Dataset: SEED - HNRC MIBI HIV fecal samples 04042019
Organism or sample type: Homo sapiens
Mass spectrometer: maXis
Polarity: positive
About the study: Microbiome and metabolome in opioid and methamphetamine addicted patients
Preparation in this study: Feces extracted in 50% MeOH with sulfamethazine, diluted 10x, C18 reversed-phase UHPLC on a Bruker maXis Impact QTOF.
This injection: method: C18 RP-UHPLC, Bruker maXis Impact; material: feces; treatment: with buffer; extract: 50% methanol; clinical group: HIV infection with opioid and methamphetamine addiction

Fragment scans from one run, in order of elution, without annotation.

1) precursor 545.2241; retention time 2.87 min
545.223 = 999, 279.135 = 172, 215.141 = 135, 437.236 = 115, 136.077 = 103, 129.102 = 95, 173.131 = 78, 307.089 = 74, 457.180 = 72, 243.135 = 68, 110.074 = 64, 439.163 = 64, 84.046 = 63, 201.125 = 63

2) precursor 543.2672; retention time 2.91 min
279.135 = 999, 110.073 = 371, 439.157 = 262, 336.203 = 243, 70.067 = 211, 510.193 = 164, 280.137 = 160, 195.089 = 140, 324.132 = 84, 237.137 = 68, 482.201 = 61, 393.227 = 55, 306.120 = 53, 129.104 = 52

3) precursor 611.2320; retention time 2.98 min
611.233 = 999, 591.253 = 64, 173.129 = 29, 317.211 = 20, 129.102 = 18, 592.246 = 18, 86.098 = 15, 481.254 = 13, 279.132 = 12, 110.073 = 11

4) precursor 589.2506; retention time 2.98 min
589.250 = 999, 481.261 = 285, 129.103 = 241, 351.110 = 111, 84.084 = 108, 349.182 = 107, 136.077 = 85, 482.266 = 81, 110.075 = 78, 393.215 = 78, 559.019 = 76, 199.178 = 72, 279.136 = 71, 501.203 = 68

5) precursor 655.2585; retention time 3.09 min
655.258 = 999, 622.028 = 44, 635.291 = 40, 187.110 = 37, 129.100 = 28, 217.081 = 23, 229.121 = 22, 536.273 = 20, 637.279 = 20, 183.147 = 19, 110.072 = 19, 136.071 = 18, 345.191 = 18

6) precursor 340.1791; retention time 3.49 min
340.181 = 999, 177.113 = 529, 89.062 = 420, 133.086 = 411, 337.673 = 235, 120.081 = 233, 233.071 = 226, 134.092 = 215, 331.170 = 210, 303.143 = 206, 338.170 = 178, 87.046 = 170, 234.072 = 170, 251.081 = 163

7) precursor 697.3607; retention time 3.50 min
697.360 = 999, 86.098 = 54, 120.081 = 52, 173.128 = 52, 215.141 = 52, 201.125 = 47, 426.285 = 46, 136.078 = 44, 243.137 = 37, 166.084 = 37, 235.109 = 37, 187.107 = 36, 217.082 = 35, 369.197 = 34

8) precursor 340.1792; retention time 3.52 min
89.062 = 999, 340.181 = 847, 177.111 = 621, 163.033 = 609, 133.090 = 489, 84.083 = 363, 111.042 = 316, 121.062 = 302, 165.048 = 258, 233.067 = 249, 337.674 = 243

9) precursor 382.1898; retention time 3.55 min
382.189 = 999, 375.198 = 214, 347.170 = 177, 303.144 = 165, 349.183 = 160, 180.104 = 130, 156.140 = 118, 89.064 = 116, 183.152 = 113, 120.083 = 105, 84.082 = 96, 331.182 = 96, 305.159 = 94, 99.047 = 92

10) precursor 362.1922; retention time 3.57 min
362.191 = 999, 89.061 = 486, 133.087 = 408, 177.113 = 352, 359.684 = 119, 131.071 = 84, 144.079 = 74, 233.071 = 71, 134.091 = 70, 178.118 = 68, 221.138 = 64, 337.669 = 64, 189.042 = 58, 359.181 = 52

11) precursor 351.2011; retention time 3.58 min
89.062 = 999, 133.087 = 620, 177.114 = 269, 180.102 = 225, 90.065 = 180, 73.031 = 179, 134.092 = 100, 129.105 = 98, 102.069 = 75, 131.074 = 72, 153.021 = 70, 287.145 = 65, 80.058 = 63, 83.009 = 61

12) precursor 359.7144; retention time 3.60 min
133.086 = 999, 89.061 = 687, 196.089 = 303, 177.113 = 269, 233.071 = 217, 130.061 = 180, 337.162 = 180

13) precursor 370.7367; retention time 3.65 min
89.061 = 999, 133.087 = 799, 213.116 = 163, 102.070 = 154, 177.114 = 148, 73.031 = 117, 87.048 = 96, 124.082 = 93, 221.139 = 86, 80.056 = 84, 129.104 = 54, 261.128 = 54, 131.069 = 49, 155.097 = 48

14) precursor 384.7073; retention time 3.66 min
384.706 = 999, 89.061 = 557, 133.088 = 275, 177.114 = 210, 110.073 = 113, 152.077 = 107

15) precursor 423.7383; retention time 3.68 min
111.044 = 999, 89.062 = 881, 133.088 = 872, 375.200 = 672, 86.097 = 640, 129.102 = 581, 347.165 = 581, 305.151 = 568, 261.136 = 554, 177.122 = 536, 144.082 = 518, 120.082 = 472, 122.068 = 436, 349.182 = 431

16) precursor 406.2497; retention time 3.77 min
89.062 = 999, 133.087 = 886, 73.031 = 328, 102.069 = 244, 124.082 = 203, 177.114 = 195, 80.056 = 185, 120.080 = 118, 87.048 = 103, 86.099 = 50, 111.075 = 47, 134.093 = 47, 178.116 = 43, 146.100 = 41

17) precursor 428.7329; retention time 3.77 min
428.732 = 999, 133.087 = 376, 89.062 = 255, 177.113 = 236, 144.078 = 109, 425.724 = 57, 221.139 = 48, 426.224 = 44, 178.118 = 42, 166.090 = 36, 134.091 = 32, 191.106 = 31, 131.071 = 30, 90.064 = 30

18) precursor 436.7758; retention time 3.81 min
89.061 = 999, 133.087 = 988, 177.113 = 371, 102.069 = 173, 124.082 = 136, 80.056 = 108, 87.047 = 85, 73.030 = 76, 221.140 = 57, 144.078 = 54, 131.071 = 49, 134.091 = 48, 175.098 = 47, 146.097 = 47

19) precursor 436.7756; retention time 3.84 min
89.062 = 999, 133.087 = 849, 177.113 = 305, 102.069 = 197, 73.030 = 111, 80.056 = 96, 134.091 = 86, 129.102 = 74, 124.081 = 59, 87.047 = 58, 305.156 = 57, 287.161 = 55, 221.141 = 50, 131.071 = 47

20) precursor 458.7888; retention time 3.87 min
133.087 = 999, 89.062 = 810, 177.114 = 390, 124.082 = 184, 102.069 = 169, 80.057 = 85, 144.079 = 76, 87.046 = 71, 73.030 = 71, 155.100 = 70, 221.139 = 68, 134.092 = 59, 131.072 = 47, 120.081 = 46

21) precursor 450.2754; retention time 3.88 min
89.061 = 999, 133.087 = 933, 102.070 = 587, 124.082 = 299, 73.031 = 276, 177.112 = 274, 80.056 = 235, 134.089 = 100, 87.046 = 72, 155.098 = 71, 131.070 = 65, 111.077 = 60, 129.106 = 57, 277.144 = 49

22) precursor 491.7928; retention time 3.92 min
133.087 = 999, 89.062 = 825, 177.114 = 446, 144.078 = 199, 166.091 = 129, 102.069 = 123, 221.139 = 107, 124.082 = 100, 87.046 = 78, 134.091 = 72, 80.057 = 65, 131.072 = 47, 155.100 = 46, 188.104 = 42

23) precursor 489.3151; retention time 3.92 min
133.087 = 999, 89.061 = 707, 177.113 = 554, 144.078 = 304, 124.082 = 131, 102.069 = 128, 166.091 = 105, 221.140 = 105, 87.046 = 71, 131.072 = 67, 155.100 = 65, 134.091 = 64, 73.031 = 53, 146.095 = 50

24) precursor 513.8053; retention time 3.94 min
133.087 = 999, 89.061 = 702, 177.114 = 574, 144.078 = 284, 166.092 = 182, 221.139 = 169, 124.082 = 112, 102.069 = 88, 87.046 = 81, 155.100 = 77, 80.057 = 76, 134.091 = 71, 131.072 = 64, 188.104 = 53

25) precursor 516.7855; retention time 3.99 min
516.785 = 999, 133.087 = 801, 89.062 = 500, 177.114 = 278, 102.069 = 123, 124.082 = 120, 144.079 = 106, 166.092 = 76, 73.031 = 74, 221.138 = 68, 87.045 = 54, 80.056 = 50, 134.091 = 48, 155.100 = 46

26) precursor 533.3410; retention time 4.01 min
133.087 = 999, 89.061 = 672, 177.113 = 523, 144.078 = 245, 166.092 = 155, 221.139 = 136, 102.069 = 114, 155.101 = 110, 124.082 = 76, 134.091 = 72, 131.071 = 61, 146.095 = 55, 188.104 = 48, 265.165 = 48

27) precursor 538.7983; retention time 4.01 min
538.798 = 999, 133.087 = 189, 177.113 = 124, 89.061 = 124, 144.078 = 81, 166.090 = 44, 221.140 = 36, 178.116 = 22, 188.105 = 20, 535.788 = 20, 131.072 = 12, 134.091 = 11, 265.164 = 11, 375.199 = 10

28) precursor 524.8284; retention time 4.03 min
133.087 = 999, 89.062 = 762, 177.113 = 374, 102.069 = 250, 124.083 = 173, 144.078 = 150, 221.139 = 138, 134.090 = 118, 80.056 = 104, 73.031 = 74, 87.046 = 67, 155.100 = 57, 129.104 = 50, 117.093 = 47

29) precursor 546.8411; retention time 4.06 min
133.087 = 999, 89.062 = 679, 177.113 = 438, 102.069 = 197, 124.081 = 174, 144.078 = 139, 221.140 = 89, 155.101 = 86, 87.046 = 84, 166.092 = 71, 80.056 = 70, 131.073 = 64, 146.094 = 59, 134.090 = 54

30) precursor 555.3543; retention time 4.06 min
133.087 = 999, 89.062 = 641, 177.113 = 580, 144.078 = 274, 221.140 = 172, 166.092 = 154, 102.070 = 130, 124.082 = 101, 155.101 = 100, 87.046 = 97, 188.104 = 86, 134.090 = 69, 146.095 = 58, 131.072 = 49

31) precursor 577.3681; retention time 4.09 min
133.087 = 999, 89.062 = 591, 177.113 = 550, 144.078 = 274, 166.092 = 172, 221.140 = 165, 102.069 = 99, 155.100 = 89, 124.083 = 84, 188.104 = 76, 87.046 = 75, 134.090 = 68, 146.095 = 65, 131.073 = 59

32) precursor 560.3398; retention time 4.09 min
133.087 = 999, 89.062 = 818, 124.081 = 288, 177.113 = 266, 102.069 = 261, 80.056 = 161, 73.030 = 120, 134.091 = 92, 146.097 = 81, 129.104 = 75, 131.070 = 74, 159.098 = 70, 111.075 = 59, 87.045 = 45

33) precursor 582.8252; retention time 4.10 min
582.825 = 999, 133.087 = 244, 89.062 = 180, 177.113 = 173, 144.078 = 119, 166.091 = 95, 221.139 = 49, 579.815 = 42, 188.104 = 39, 210.118 = 18, 134.091 = 17, 178.117 = 15, 287.149 = 14, 199.095 = 14

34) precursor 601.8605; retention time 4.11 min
133.088 = 999, 89.062 = 658, 177.114 = 620, 144.079 = 371, 166.092 = 235, 221.140 = 183, 188.106 = 125, 155.101 = 103, 124.083 = 100, 102.069 = 99, 134.091 = 75, 87.045 = 71, 210.118 = 64, 90.065 = 59

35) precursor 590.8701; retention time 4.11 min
344.175 = 999, 468.251 = 839, 133.088 = 826, 343.169 = 605, 345.182 = 579, 89.062 = 501, 177.114 = 368, 470.267 = 314, 469.258 = 310, 102.069 = 167, 124.083 = 135, 144.079 = 110, 346.187 = 103, 221.141 = 99

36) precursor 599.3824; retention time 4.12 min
133.088 = 999, 89.062 = 578, 177.114 = 500, 144.079 = 253, 166.092 = 204, 221.140 = 158, 124.082 = 125, 155.101 = 95, 102.069 = 83, 188.104 = 83, 87.046 = 76, 131.073 = 75, 134.091 = 67, 210.119 = 60

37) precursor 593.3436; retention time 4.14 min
470.270 = 999, 345.185 = 502, 471.273 = 246, 344.177 = 205, 343.169 = 97, 346.188 = 92, 593.338 = 71, 469.260 = 46, 468.254 = 37, 166.089 = 36, 472.275 = 31

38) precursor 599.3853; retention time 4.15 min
471.273 = 999, 596.357 = 867, 346.188 = 430, 345.185 = 336, 470.270 = 301, 597.360 = 298, 472.276 = 219, 347.191 = 69, 166.090 = 46, 473.279 = 32, 126.094 = 23, 595.353 = 22, 180.105 = 21, 133.088 = 20

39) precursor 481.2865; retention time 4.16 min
315.236 = 999, 309.189 = 656, 375.259 = 588, 187.152 = 549, 243.142 = 495, 385.243 = 479, 323.207 = 476, 145.105 = 420, 339.236 = 420, 403.254 = 402, 173.137 = 395, 233.155 = 389, 327.201 = 388, 369.210 = 368

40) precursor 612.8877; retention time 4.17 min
492.253 = 999, 133.089 = 614, 202.088 = 515, 89.063 = 397, 315.174 = 386, 367.169 = 309, 190.088 = 306, 177.115 = 284, 327.173 = 272, 595.357 = 232, 470.271 = 210, 148.076 = 171, 493.260 = 151, 508.222 = 140

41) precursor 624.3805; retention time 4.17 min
622.037 = 999, 540.014 = 110, 133.089 = 53, 477.995 = 40, 558.024 = 35, 89.063 = 29, 177.116 = 27, 455.994 = 24, 476.001 = 23, 393.977 = 23

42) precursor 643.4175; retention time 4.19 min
133.090 = 999, 89.063 = 557, 177.117 = 535, 144.080 = 237, 221.144 = 180, 166.093 = 141, 155.102 = 111, 102.071 = 110, 124.083 = 78, 134.093 = 73, 131.074 = 72, 188.108 = 72, 515.243 = 66, 87.047 = 64

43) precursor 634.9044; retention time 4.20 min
465.296 = 999, 133.090 = 962, 448.268 = 782, 89.062 = 639, 508.222 = 366, 401.145 = 336, 177.118 = 301, 466.300 = 244, 383.135 = 235, 633.301 = 235, 124.083 = 210, 361.201 = 206, 214.127 = 199, 449.266 = 184

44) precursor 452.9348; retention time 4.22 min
133.090 = 999, 89.063 = 664, 177.116 = 532, 144.080 = 376, 166.093 = 185, 134.093 = 153, 450.303 = 136, 131.073 = 108, 174.076 = 102, 277.103 = 100, 437.243 = 98, 240.119 = 95, 152.062 = 90, 124.084 = 84

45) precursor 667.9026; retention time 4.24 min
133.089 = 999, 89.063 = 577, 177.114 = 380, 87.047 = 206, 166.093 = 202, 129.104 = 162, 124.083 = 149, 144.080 = 146, 221.142 = 135, 102.068 = 126, 131.073 = 108, 188.107 = 87, 84.085 = 85, 120.084 = 81

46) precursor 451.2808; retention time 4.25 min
430.336 = 999, 431.340 = 582, 89.063 = 223, 128.072 = 222, 449.292 = 125, 133.089 = 118, 432.341 = 89, 177.116 = 82, 273.225 = 52, 156.105 = 49, 102.070 = 46, 433.344 = 38, 130.090 = 35, 437.245 = 35

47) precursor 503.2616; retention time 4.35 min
503.262 = 999, 485.256 = 108, 133.087 = 83, 89.063 = 54, 246.123 = 45, 166.090 = 45, 84.083 = 36, 177.054 = 34

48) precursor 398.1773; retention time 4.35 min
398.174 = 999, 339.129 = 405, 354.151 = 329, 383.150 = 151, 355.152 = 140, 340.131 = 111, 384.155 = 83, 338.117 = 53

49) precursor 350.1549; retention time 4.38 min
166.088 = 999, 180.049 = 972, 152.054 = 381, 198.059 = 281, 126.092 = 119, 148.076 = 80, 153.057 = 66, 181.051 = 61, 167.093 = 51, 83.087 = 48, 182.048 = 38

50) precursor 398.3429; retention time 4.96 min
398.343 = 999, 396.321 = 12, 98.099 = 11

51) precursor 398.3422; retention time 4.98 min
398.343 = 999, 49.763 = 19

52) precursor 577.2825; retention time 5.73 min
311.128 = 999, 142.940 = 256, 312.131 = 146, 313.128 = 49, 329.137 = 38

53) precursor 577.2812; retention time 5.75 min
311.128 = 999, 142.940 = 216, 312.130 = 148, 313.125 = 59, 329.137 = 48

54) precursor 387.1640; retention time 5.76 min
136.923 = 999, 154.934 = 675, 172.943 = 392, 341.131 = 273, 323.122 = 203, 305.112 = 182, 190.955 = 132, 359.143 = 109, 147.117 = 80, 325.251 = 61, 243.165 = 55, 138.918 = 51, 342.133 = 43, 343.126 = 41

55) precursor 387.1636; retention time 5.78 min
136.923 = 999, 154.934 = 632, 172.944 = 456, 341.131 = 314, 305.111 = 146, 190.955 = 138, 323.119 = 131, 359.141 = 83, 342.136 = 59, 243.165 = 55, 138.921 = 43, 325.253 = 38, 147.117 = 37, 156.928 = 28

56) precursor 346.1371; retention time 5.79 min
136.923 = 999, 154.934 = 528, 172.944 = 319, 190.953 = 149, 341.132 = 89, 156.932 = 67, 323.122 = 48, 225.156 = 48, 305.109 = 46, 288.176 = 30, 261.166 = 27, 138.922 = 24, 127.057 = 23

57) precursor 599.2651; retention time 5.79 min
311.128 = 999, 142.940 = 181, 312.130 = 123, 313.126 = 95, 599.264 = 60, 259.205 = 48, 329.139 = 43, 525.292 = 26, 569.317 = 25, 173.095 = 23, 133.086 = 21

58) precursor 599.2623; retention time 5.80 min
311.128 = 999, 142.940 = 222, 312.131 = 178, 313.127 = 95, 259.208 = 50, 599.261 = 46, 147.083 = 27, 329.135 = 26, 177.115 = 22, 133.088 = 20

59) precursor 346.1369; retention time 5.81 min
136.923 = 999, 154.934 = 646, 172.944 = 438, 190.953 = 237, 341.136 = 132, 305.113 = 76, 243.163 = 51, 323.123 = 50, 156.930 = 39, 225.153 = 34, 174.947 = 25, 120.928 = 24, 138.920 = 24

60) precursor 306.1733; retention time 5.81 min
136.924 = 999, 154.932 = 562, 172.945 = 350, 190.954 = 93, 140.914 = 71, 261.179 = 60, 138.923 = 56

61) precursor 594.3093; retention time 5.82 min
311.127 = 999, 142.940 = 133, 312.133 = 104, 313.123 = 31, 329.138 = 27, 292.894 = 26, 544.327 = 21

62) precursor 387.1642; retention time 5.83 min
136.923 = 999, 154.934 = 741, 172.944 = 424, 341.132 = 282, 323.121 = 251, 190.955 = 223, 305.110 = 220, 359.142 = 101, 138.919 = 60, 342.135 = 58, 156.926 = 38, 192.878 = 38, 261.178 = 30, 377.157 = 25

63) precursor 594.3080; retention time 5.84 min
311.127 = 999, 142.940 = 166, 312.129 = 118, 329.139 = 39, 313.124 = 37, 544.321 = 28, 292.892 = 22, 544.823 = 22

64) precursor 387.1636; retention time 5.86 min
136.923 = 999, 154.934 = 663, 172.943 = 453, 341.134 = 310, 305.109 = 192, 323.120 = 170, 190.954 = 124, 138.918 = 73, 359.141 = 67, 261.175 = 54, 243.165 = 48, 192.880 = 47, 324.121 = 33, 308.858 = 32

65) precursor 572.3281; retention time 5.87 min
311.127 = 999, 289.145 = 483, 120.958 = 322, 522.309 = 258, 142.940 = 239, 522.812 = 131, 523.307 = 72, 290.147 = 64, 570.269 = 64, 493.313 = 63, 329.138 = 45, 133.087 = 38, 341.134 = 34, 323.121 = 32

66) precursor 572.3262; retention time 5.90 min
311.128 = 999, 289.146 = 601, 522.306 = 517, 120.958 = 399, 522.810 = 274, 142.940 = 243, 493.313 = 206, 290.150 = 88, 407.155 = 82, 327.196 = 71, 523.322 = 71, 122.955 = 61, 425.167 = 50, 147.085 = 49

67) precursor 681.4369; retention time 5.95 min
415.282 = 999, 416.286 = 243, 413.268 = 116, 433.294 = 103, 293.221 = 85, 632.378 = 55, 417.292 = 35, 632.877 = 31, 358.279 = 26, 434.296 = 23

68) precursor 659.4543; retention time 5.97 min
357.281 = 999, 358.285 = 274, 355.265 = 113, 610.364 = 87, 311.128 = 75, 195.140 = 65, 339.268 = 60, 221.155 = 57, 610.865 = 53, 321.262 = 50, 215.181 = 49, 373.274 = 48, 337.252 = 44, 175.149 = 44

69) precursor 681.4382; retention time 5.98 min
415.282 = 999, 416.287 = 266, 413.268 = 123, 433.294 = 87, 632.371 = 71, 417.290 = 45, 414.271 = 41, 632.870 = 29, 434.295 = 25, 358.283 = 24, 357.285 = 22

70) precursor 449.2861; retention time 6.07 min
449.288 = 999, 311.258 = 154, 311.121 = 98, 337.158 = 72, 320.298 = 67, 142.940 = 60, 447.289 = 54

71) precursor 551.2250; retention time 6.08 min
551.226 = 999, 431.275 = 32, 249.185 = 31, 121.065 = 28, 133.086 = 26, 205.163 = 25, 548.371 = 22, 165.091 = 21, 471.268 = 21, 549.367 = 20, 531.356 = 19, 439.096 = 17, 212.988 = 16, 142.941 = 15

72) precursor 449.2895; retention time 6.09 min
449.287 = 999, 311.127 = 122, 311.256 = 115, 447.270 = 75, 341.130 = 63, 344.053 = 54, 430.117 = 50, 136.922 = 49, 153.103 = 48

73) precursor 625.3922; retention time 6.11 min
622.029 = 999, 625.392 = 490, 623.032 = 261, 540.007 = 142, 477.990 = 56, 558.018 = 46, 393.972 = 40, 475.993 = 34, 455.988 = 33, 541.011 = 30, 413.979 = 24, 415.974 = 23

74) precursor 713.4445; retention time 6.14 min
713.445 = 999, 133.087 = 5

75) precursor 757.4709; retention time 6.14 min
757.471 = 999, 133.087 = 10

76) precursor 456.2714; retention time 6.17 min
456.269 = 999, 147.082 = 284, 133.087 = 280, 89.062 = 213, 191.108 = 128, 453.262 = 113, 393.210 = 112, 305.159 = 100, 451.230 = 91, 453.762 = 90, 437.236 = 83, 261.131 = 81, 177.113 = 76, 349.182 = 75

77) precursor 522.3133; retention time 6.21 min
522.309 = 999, 133.087 = 125, 89.061 = 87, 481.263 = 72, 177.114 = 60, 437.237 = 56, 349.184 = 42, 147.082 = 42, 393.211 = 41, 519.301 = 36, 144.079 = 35, 184.074 = 32, 495.258 = 32, 519.803 = 31

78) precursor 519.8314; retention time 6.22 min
133.087 = 999, 89.062 = 618, 177.113 = 550, 481.263 = 482, 437.236 = 353, 184.075 = 295, 147.082 = 279, 349.185 = 275, 393.212 = 270, 495.257 = 224, 144.078 = 214, 191.108 = 170, 221.140 = 157, 451.231 = 156

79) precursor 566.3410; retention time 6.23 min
566.335 = 999, 294.205 = 499, 133.087 = 89, 295.209 = 85, 89.061 = 62, 525.288 = 52, 177.114 = 50, 481.262 = 41, 437.237 = 33, 393.209 = 29, 144.078 = 28, 166.092 = 28, 563.327 = 27, 147.082 = 24

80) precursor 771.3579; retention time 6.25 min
771.357 = 999, 671.424 = 42, 670.421 = 32, 669.419 = 28, 277.217 = 21, 133.087 = 21, 233.192 = 11, 501.321 = 10, 89.062 = 10, 177.113 = 9, 672.431 = 8, 691.460 = 8, 651.411 = 6

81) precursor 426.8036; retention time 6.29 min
328.181 = 999, 284.191 = 914, 302.200 = 838, 310.170 = 829, 90.056 = 613, 266.181 = 537, 346.191 = 236, 259.160 = 227, 329.183 = 224, 241.149 = 176, 285.196 = 162, 399.215 = 124, 223.138 = 122, 303.203 = 121

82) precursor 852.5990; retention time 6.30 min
581.384 = 999, 316.187 = 969, 757.471 = 884, 758.474 = 349, 582.387 = 347, 328.180 = 222, 311.128 = 216, 752.515 = 125, 310.170 = 115, 399.218 = 100, 759.476 = 78, 583.390 = 74, 753.517 = 65, 537.396 = 57

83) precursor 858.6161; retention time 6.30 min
316.187 = 999, 317.190 = 163, 758.474 = 62, 757.472 = 23

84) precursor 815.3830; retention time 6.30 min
815.383 = 999, 714.448 = 79, 715.451 = 67, 713.444 = 30, 542.323 = 24, 277.218 = 23, 133.087 = 22, 483.251 = 21, 716.452 = 19, 177.113 = 13, 233.191 = 12, 89.062 = 12, 547.362 = 11, 545.343 = 10

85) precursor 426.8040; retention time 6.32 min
328.181 = 999, 284.191 = 951, 302.202 = 795, 310.170 = 702, 266.181 = 530, 90.057 = 444, 346.191 = 266, 259.159 = 173, 329.184 = 160, 303.204 = 140, 241.150 = 136, 285.194 = 132, 320.212 = 120, 223.139 = 117

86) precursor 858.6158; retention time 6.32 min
316.187 = 999, 317.191 = 166, 758.475 = 62, 757.470 = 23

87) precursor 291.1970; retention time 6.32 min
284.191 = 999, 266.181 = 580, 259.159 = 312, 241.148 = 203, 128.002 = 183, 223.139 = 164, 285.193 = 133, 112.039 = 122, 261.173 = 112, 239.134 = 91, 254.211 = 86, 243.167 = 82, 97.995 = 70, 288.185 = 68

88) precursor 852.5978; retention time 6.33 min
316.187 = 999, 757.471 = 981, 581.384 = 737, 758.474 = 404, 311.128 = 350, 582.387 = 272, 328.182 = 163, 752.516 = 90, 310.171 = 89, 759.479 = 80, 399.220 = 74, 312.130 = 55, 346.192 = 52, 753.520 = 51

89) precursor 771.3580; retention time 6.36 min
771.358 = 999, 501.323 = 35, 670.419 = 31, 671.423 = 29, 313.279 = 18, 669.413 = 18, 502.317 = 15, 133.088 = 9, 177.115 = 7, 503.339 = 7, 233.192 = 7, 672.441 = 5, 393.243 = 5, 499.300 = 5

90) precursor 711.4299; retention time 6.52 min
711.431 = 999, 277.216 = 209, 133.086 = 201, 221.138 = 130, 177.111 = 115, 278.222 = 103, 233.193 = 102, 165.095 = 83, 708.488 = 77, 676.410 = 68, 709.495 = 63, 89.061 = 56, 90.065 = 46, 191.108 = 44

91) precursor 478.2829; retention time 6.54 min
478.283 = 999, 339.291 = 102, 121.066 = 71, 475.274 = 63, 133.087 = 50, 475.774 = 50, 233.191 = 49, 451.232 = 49, 407.204 = 47, 89.062 = 43, 277.219 = 29, 177.113 = 28, 147.082 = 28, 144.078 = 22
